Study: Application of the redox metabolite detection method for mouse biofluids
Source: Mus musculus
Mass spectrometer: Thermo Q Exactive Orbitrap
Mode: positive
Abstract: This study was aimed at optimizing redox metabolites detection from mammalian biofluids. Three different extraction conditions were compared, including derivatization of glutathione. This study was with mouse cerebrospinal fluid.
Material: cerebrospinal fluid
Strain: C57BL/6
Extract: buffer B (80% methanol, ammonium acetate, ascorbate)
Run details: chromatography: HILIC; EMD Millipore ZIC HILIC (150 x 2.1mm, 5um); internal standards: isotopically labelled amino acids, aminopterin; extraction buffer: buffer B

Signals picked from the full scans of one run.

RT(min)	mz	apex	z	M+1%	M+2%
9.63	340.267	3.1e4	-	-	-
9.63	190.050	2.9e4	-	-	-
9.63	208.133	2.6e4	-	-	-
9.63	89.107	2.5e4	-	-	-
9.63	144.175	2.4e4	-	-	-
9.63	107.065	2.4e4	-	-	-
9.63	374.903	2.1e4	-	-	-
9.63	184.133	2.1e4	-	-	-
9.66	263.073	6.1e4	-	-	-
9.66	146.165	5.7e4	-	-	-
9.66	131.118	4.6e4	-	-	-
9.66	170.129	4.3e4	-	-	-
9.66	153.071	4.0e4	-	-	-
9.66	261.121	3.7e4	-	-	-
9.66	425.287	3.6e4	-	-	-
9.66	400.305	3.4e4	-	-	-
9.66	244.190	3.4e4	-	-	-
9.66	74.060	3.2e4	-	-	-
9.66	316.188	3.2e4	-	-	-
9.66	198.112	3.1e4	-	-	-
9.66	89.055	2.9e4	-	-	-
9.66	471.105	2.9e4	-	-	-
9.66	214.032	2.7e4	-	-	-
9.66	128.071	2.7e4	-	-	-
9.66	211.180	2.6e4	-	-	-
9.66	312.362	2.2e4	-	-	-
9.66	452.394	2.2e4	-	-	-
9.66	168.012	2.1e4	-	-	-
9.66	229.022	2.1e4	-	-	-
9.66	549.412	2.0e4	-	-	-
9.66	152.118	2.0e4	-	-	-
9.66	200.201	1.9e4	-	-	-
9.68	220.020	6.3e4	-	-	-
9.68	588.446	2.8e4	-	-	-
9.68	166.065	2.8e4	-	-	-
9.68	138.103	2.7e4	-	-	-
9.68	260.012	2.5e4	-	-	-
9.68	142.086	2.4e4	-	-	-
9.68	120.089	2.3e4	-	-	-
9.68	126.055	2.2e4	-	-	-
9.68	304.899	2.2e4	-	-	-
9.68	191.128	2.0e4	-	-	-
9.68	236.059	1.8e4	-	-	-
9.71	125.096	2.9e4	-	-	-
9.71	88.039	2.7e4	-	-	-
9.71	405.300	2.6e4	-	-	-
9.71	239.052	2.2e4	-	-	-
9.71	156.102	2.0e4	-	-	-
9.71	239.102	1.6e4	-	-	-
9.73	318.079	3.9e4	-	-	-
9.73	166.046	2.8e4	-	-	-
9.73	408.368	2.4e4	-	-	-
9.73	239.128	2.3e4	-	-	-
9.73	212.164	2.1e4	-	-	-
9.76	143.107	3.3e4	-	-	-
9.76	116.071	1.7e4	-	-	-
9.79	109.101	2.7e4	-	-	-
9.79	153.139	2.7e4	-	-	-
9.79	143.154	2.4e4	-	-	-
9.79	759.220	2.3e4	-	-	-
9.79	139.075	2.3e4	-	-	-
9.79	317.149	2.3e4	-	-	-
9.79	140.107	2.1e4	-	-	-
9.79	182.009	1.7e4	-	-	-
9.81	435.300	8.0e4	-	-	-
9.81	140.126	5.3e4	-	-	-
9.81	120.972	4.9e4	-	-	-
9.81	136.062	4.3e4	-	-	-
9.81	124.041	3.6e4	-	-	-
9.81	214.059	3.2e4	-	-	-
9.81	431.384	2.8e4	-	-	-
9.81	129.102	2.8e4	-	-	-
9.81	137.984	2.7e4	-	-	-
9.81	115.075	2.6e4	-	-	-
9.81	546.463	2.5e4	-	-	-
9.81	291.253	2.4e4	-	-	-
9.81	103.956	2.4e4	-	-	-
9.81	120.044	2.4e4	-	-	-
9.81	432.238	2.3e4	-	-	-
9.81	464.144	2.1e4	-	-	-
9.81	214.253	2.0e4	-	-	-
9.81	88.112	1.9e4	-	-	-
9.84	143.081	2.7e4	-	-	-
9.84	422.338	2.7e4	-	-	-
9.84	92.046	2.7e4	-	-	-
9.84	535.265	2.5e4	-	-	-
9.84	172.141	2.5e4	-	-	-
9.84	196.126	2.4e4	-	-	-
9.84	628.550	1.9e4	-	-	-
9.84	496.420	1.9e4	-	-	-
9.84	89.107	1.8e4	-	-	-
9.86	205.001	5.5e4	-	-	-
9.86	520.436	3.0e4	-	-	-
9.86	127.123	2.7e4	-	-	-
9.86	221.138	2.1e4	-	-	-
9.86	224.186	2.1e4	-	-	-
9.86	137.096	1.9e4	-	-	-
9.86	122.071	1.8e4	-	-	-
9.86	181.122	1.8e4	-	-	-
9.89	206.003	3.9e4	-	-	-
9.89	124.041	3.8e4	-	-	-
9.89	436.304	2.1e4	-	-	-
9.89	180.044	2.0e4	-	-	-
9.89	222.999	1.9e4	-	-	-
9.91	322.258	2.9e4	-	-	-
9.91	278.269	2.6e4	-	-	-
9.91	278.248	1.9e4	-	-	-
9.91	665.465	1.8e4	-	-	-
9.91	165.068	1.7e4	-	-	-
9.94	399.144	7.3e4	-	-	-
9.94	173.021	6.7e4	-	-	-
9.94	518.432	2.6e4	-	-	-
9.94	358.201	2.5e4	-	-	-
9.94	238.967	2.3e4	-	-	-
9.94	169.170	2.2e4	-	-	-
9.94	96.081	2.2e4	-	-	-
9.94	193.159	2.1e4	-	-	-
9.94	364.342	1.9e4	-	-	-
9.94	220.177	1.8e4	-	-	-
9.94	141.066	1.8e4	-	-	-
9.96	473.189	7.8e4	-	-	-
9.96	195.003	4.7e4	-	-	-
9.96	263.111	3.8e4	-	-	-
9.96	216.985	3.7e4	-	-	-
9.96	197.154	2.5e4	-	-	-
9.96	118.068	2.2e4	-	-	-
9.96	279.180	1.9e4	-	-	-
9.99	193.008	7.6e4	-	-	-
9.99	98.984	5.8e4	-	-	-
9.99	236.998	5.1e4	-	-	-
9.99	686.199	2.7e4	-	-	-
9.99	188.129	2.6e4	-	-	-
9.99	306.300	2.0e4	-	-	-
10.01	195.974	2.4e4	-	-	-
10.05	232.017	5.4e4	-	-	-
10.05	223.119	4.2e4	-	-	-
10.05	280.162	3.0e4	-	-	-
10.05	222.112	2.9e4	-	-	-
10.05	110.071	2.6e4	-	-	-
10.05	116.002	2.0e4	-	-	-
10.05	142.086	2.0e4	-	-	-
10.05	158.165	2.0e4	-	-	-
10.05	111.117	1.6e4	-	-	-
10.08	120.066	5.6e4	-	-	-
10.08	125.038	4.1e4	-	-	-
10.08	237.996	3.4e4	-	-	-
10.08	277.122	2.8e4	-	-	-
10.08	448.349	2.0e4	-	-	-
10.08	243.980	1.8e4	-	-	-
10.12	298.101	6.8e4	-	-	-
10.12	216.014	4.1e4	-	-	-
10.12	221.998	3.5e4	-	-	-
10.12	114.066	3.4e4	-	-	-
10.12	170.118	2.7e4	-	-	-
10.12	250.015	2.6e4	-	-	-
10.16	98.984	4.9e4	-	-	-
10.16	234.025	3.9e4	-	-	-
10.16	268.893	3.7e4	-	-	-
10.16	124.041	3.3e4	-	-	-
10.16	252.123	2.9e4	-	-	-
10.16	265.992	2.4e4	-	-	-
10.16	400.254	2.3e4	-	-	-
10.16	320.082	2.1e4	-	-	-
10.19	366.108	4.1e4	-	-	-
10.19	125.038	4.1e4	-	-	-
10.19	197.008	2.7e4	-	-	-
10.19	220.182	2.6e4	-	-	-
10.19	278.268	2.5e4	-	-	-
10.19	314.008	2.2e4	-	-	-
10.19	157.122	2.1e4	-	-	-
10.19	408.368	2.0e4	-	-	-
10.19	226.097	1.9e4	-	-	-
10.23	162.929	7.4e4	-	-	-
10.23	168.946	5.2e4	-	-	-
10.23	122.006	5.1e4	-	-	-
10.23	188.053	4.8e4	-	-	-
10.23	226.936	3.3e4	-	-	-
10.23	226.159	3.2e4	-	-	-
10.23	120.044	2.7e4	-	-	-
10.23	206.067	2.5e4	-	-	-
10.23	464.144	2.4e4	-	-	-
10.23	533.387	2.3e4	-	-	-
10.23	322.258	2.1e4	-	-	-
10.23	124.112	2.0e4	-	-	-
10.23	126.128	1.7e4	-	-	-
10.27	96.957	4.7e4	-	-	-
10.27	274.910	3.6e4	-	-	-
10.27	225.196	3.3e4	-	-	-
10.27	198.112	3.0e4	-	-	-
10.27	185.165	2.8e4	-	-	-
10.27	143.118	2.7e4	-	-	-
10.27	220.177	2.3e4	-	-	-
10.27	155.154	2.2e4	-	-	-
10.27	208.191	2.2e4	-	-	-
10.27	200.201	2.2e4	-	-	-
10.27	188.129	2.0e4	-	-	-
10.27	471.105	1.9e4	-	-	-
10.30	136.950	6.8e4	-	-	-
10.30	140.959	2.7e4	-	-	-
10.30	360.977	2.2e4	-	-	-
10.30	388.181	2.2e4	-	-	-
10.30	308.279	2.1e4	-	-	-
10.30	220.919	2.0e4	-	-	-
10.30	162.099	2.0e4	-	-	-
10.34	137.984	4.1e4	-	-	-
10.34	203.956	3.4e4	-	-	-
10.34	138.091	2.9e4	-	-	-
10.34	287.221	2.5e4	-	-	-
10.34	332.005	2.3e4	-	-	-
10.34	169.170	1.7e4	-	-	-
10.34	129.102	1.6e4	-	-	-
10.38	82.014	6.0e4	-	-	-
10.38	191.066	4.3e4	-	-	-
10.38	180.044	3.4e4	-	-	-
10.38	248.042	3.1e4	-	-	-
10.38	476.321	2.9e4	-	-	-
10.38	138.055	2.3e4	-	-	-
10.38	180.159	2.0e4	-	-	-
10.38	156.102	1.9e4	-	-	-
10.41	293.009	3.8e4	-	-	-
10.41	381.079	2.8e4	-	-	-
10.41	115.075	2.6e4	-	-	-
10.41	362.211	2.2e4	-	-	-
10.41	193.159	2.2e4	-	-	-
10.45	277.139	8.6e4	-	-	-
10.45	251.041	4.3e4	-	-	-
10.45	140.118	3.7e4	-	-	-
10.49	172.980	7.0e4	-	-	-
10.49	210.022	6.3e4	-	-	-
10.49	273.991	4.1e4	-	-	-
10.49	279.974	4.0e4	-	-	-
10.49	74.094	3.5e4	-	-	-
10.49	168.123	3.3e4	-	-	-
10.49	203.988	2.9e4	-	-	-
10.49	466.939	2.9e4	-	-	-
10.49	253.179	2.4e4	-	-	-
10.49	284.944	2.2e4	-	-	-
10.49	251.070	2.1e4	-	-	-
10.49	137.096	1.8e4	-	-	-
10.49	588.446	1.8e4	-	-	-
10.52	444.958	6.0e4	-	-	-
10.52	416.958	4.9e4	-	-	-
10.52	278.940	4.2e4	-	-	-
10.52	261.120	3.8e4	-	-	-
10.52	226.000	3.6e4	-	-	-
10.52	452.002	3.2e4	-	-	-
10.52	297.058	3.0e4	-	-	-
10.52	266.946	2.9e4	-	-	-
10.52	238.956	2.8e4	-	-	-
10.52	166.972	2.6e4	-	-	-
10.52	74.060	2.6e4	-	-	-
10.52	118.068	2.3e4	-	-	-
10.52	220.133	2.0e4	-	-	-
10.52	556.441	1.9e4	-	-	-
10.52	256.175	1.7e4	-	-	-
10.52	628.550	1.5e4	-	-	-
10.56	422.975	8.6e4	-	-	-
10.56	252.009	4.7e4	-	-	-
10.56	262.962	3.5e4	-	-	-
10.56	284.957	3.1e4	-	-	-
10.56	293.084	2.9e4	-	-	-
10.56	211.169	2.6e4	-	-	-
10.56	493.349	2.5e4	-	-	-
10.56	185.117	1.8e4	-	-	-
10.56	120.044	1.7e4	-	-	-
10.56	159.157	1.6e4	-	-	-
10.60	380.337	3.0e4	-	-	-
10.60	178.131	2.9e4	-	-	-
10.60	557.246	2.9e4	-	-	-
10.60	226.159	2.5e4	-	-	-
10.60	445.119	2.5e4	-	-	-
10.60	186.185	2.3e4	-	-	-
10.60	147.998	2.3e4	-	-	-
10.60	227.034	2.2e4	-	-	-
10.60	289.273	2.1e4	-	-	-
10.60	621.439	2.1e4	-	-	-
10.63	246.060	5.6e4	-	-	-
10.63	369.428	4.8e4	-	-	-
10.63	535.264	3.8e4	-	-	-
10.63	173.201	3.6e4	-	-	-
10.63	142.026	3.3e4	-	-	-
10.63	130.086	3.2e4	-	-	-
10.63	364.136	3.1e4	-	-	-
10.63	125.096	3.0e4	-	-	-
10.63	614.483	3.0e4	-	-	-
10.63	431.384	2.9e4	-	-	-
10.63	520.435	2.8e4	-	-	-
10.63	164.128	2.7e4	-	-	-
10.63	143.118	2.6e4	-	-	-
10.63	229.235	2.5e4	-	-	-
10.63	106.086	2.4e4	-	-	-
10.63	206.067	2.4e4	-	-	-
10.63	127.050	1.8e4	-	-	-
10.67	178.993	3.9e4	-	-	-
10.67	335.073	2.6e4	-	-	-
10.67	405.299	1.6e4	-	-	-
10.70	120.987	5.6e4	-	-	-
10.70	203.053	4.1e4	-	-	-
10.70	223.064	2.5e4	-	-	-
10.70	287.221	2.0e4	-	-	-
10.70	277.179	2.0e4	-	-	-
10.74	452.986	7.2e4	-	-	-
10.74	142.969	4.0e4	-	-	-
10.74	166.107	3.6e4	-	-	-
10.74	336.310	2.9e4	-	-	-
10.74	685.202	2.7e4	-	-	-
10.74	118.068	2.5e4	-	-	-
10.74	211.169	2.5e4	-	-	-
10.74	198.001	2.4e4	-	-	-
10.74	230.175	2.3e4	-	-	-
10.74	208.191	2.2e4	-	-	-
10.74	155.154	2.2e4	-	-	-
10.74	226.097	1.7e4	-	-	-
10.78	476.321	3.1e4	-	-	-
10.78	140.107	2.6e4	-	-	-
10.78	431.384	2.5e4	-	-	-
10.78	181.122	2.3e4	-	-	-
10.78	474.968	2.2e4	-	-	-
10.78	115.112	2.2e4	-	-	-
10.78	220.182	1.9e4	-	-	-
10.78	196.126	1.8e4	-	-	-
10.81	309.984	6.2e4	-	-	-
10.81	200.040	5.8e4	-	-	-
10.81	253.179	3.2e4	-	-	-
10.81	252.159	3.2e4	-	-	-
10.81	480.233	3.0e4	-	-	-
10.81	329.029	2.6e4	-	-	-
10.81	107.070	2.5e4	-	-	-
10.81	162.099	1.9e4	-	-	-
10.85	268.967	7.7e4	-	-	-
10.85	454.998	6.7e4	-	-	-
10.85	294.007	6.6e4	-	-	-
10.85	144.102	4.5e4	-	-	-
10.85	706.983	4.2e4	-	-	-
10.85	356.966	3.9e4	-	-	-
10.85	241.067	3.5e4	-	-	-
10.85	143.107	3.1e4	-	-	-
10.85	124.041	3.1e4	-	-	-
10.85	712.998	3.1e4	-	-	-
10.85	434.944	2.8e4	-	-	-
10.85	251.046	2.8e4	-	-	-
10.85	734.979	2.7e4	-	-	-
10.85	169.086	2.6e4	-	-	-
10.85	120.089	2.2e4	-	-	-
10.85	132.077	2.0e4	-	-	-
10.85	251.070	1.8e4	-	-	-
10.85	120.044	1.7e4	-	-	-
10.89	162.998	8.2e4	-	-	-
10.89	498.960	7.8e4	-	-	-
10.89	461.002	7.4e4	-	-	-
10.89	246.985	4.2e4	-	-	-
10.89	728.966	4.1e4	-	-	-
10.89	172.097	3.6e4	-	-	-
10.89	600.519	3.3e4	-	-	-
10.89	198.112	3.3e4	-	-	-
10.89	312.228	2.8e4	-	-	-
10.89	138.091	2.7e4	-	-	-
10.89	691.004	2.5e4	-	-	-
10.89	188.129	2.2e4	-	-	-
10.89	140.082	1.8e4	-	-	-
10.92	216.018	7.7e4	-	-	-
10.92	196.982	4.6e4	-	-	-
10.92	257.044	4.0e4	-	-	-
10.92	122.096	3.6e4	-	-	-
10.92	285.200	3.4e4	-	-	-
10.92	297.058	3.1e4	-	-	-
10.92	101.060	2.5e4	-	-	-
10.92	193.002	2.5e4	-	-	-
10.92	74.060	2.5e4	-	-	-
10.92	383.013	2.1e4	-	-	-
10.92	168.138	2.1e4	-	-	-
10.96	351.066	6.2e4	-	-	-
10.96	580.322	5.2e4	-	-	-
10.96	165.051	4.3e4	-	-	-
10.96	126.103	3.8e4	-	-	-
10.96	166.046	3.4e4	-	-	-
10.96	472.339	3.2e4	-	-	-
10.96	240.142	3.2e4	-	-	-
10.96	512.415	2.9e4	-	-	-
10.96	124.112	2.6e4	-	-	-
10.96	138.055	2.5e4	-	-	-
10.96	336.310	2.4e4	-	-	-
10.96	621.439	2.3e4	-	-	-
10.96	244.191	2.2e4	-	-	-
10.96	103.131	2.1e4	-	-	-
10.96	129.102	2.0e4	-	-	-
11.00	340.267	4.4e4	-	-	-
11.00	372.951	3.3e4	-	-	-
11.00	369.428	3.0e4	-	-	-
11.00	222.112	2.9e4	-	-	-
11.00	278.989	2.5e4	-	-	-
11.00	445.985	2.5e4	-	-	-
11.00	240.096	2.4e4	-	-	-
11.00	113.071	2.4e4	-	-	-
11.00	238.180	2.4e4	-	-	-
11.00	191.111	2.3e4	-	-	-
11.00	164.128	2.3e4	-	-	-
11.00	101.107	2.3e4	-	-	-
11.00	109.101	2.2e4	-	-	-
11.00	493.407	1.9e4	-	-	-
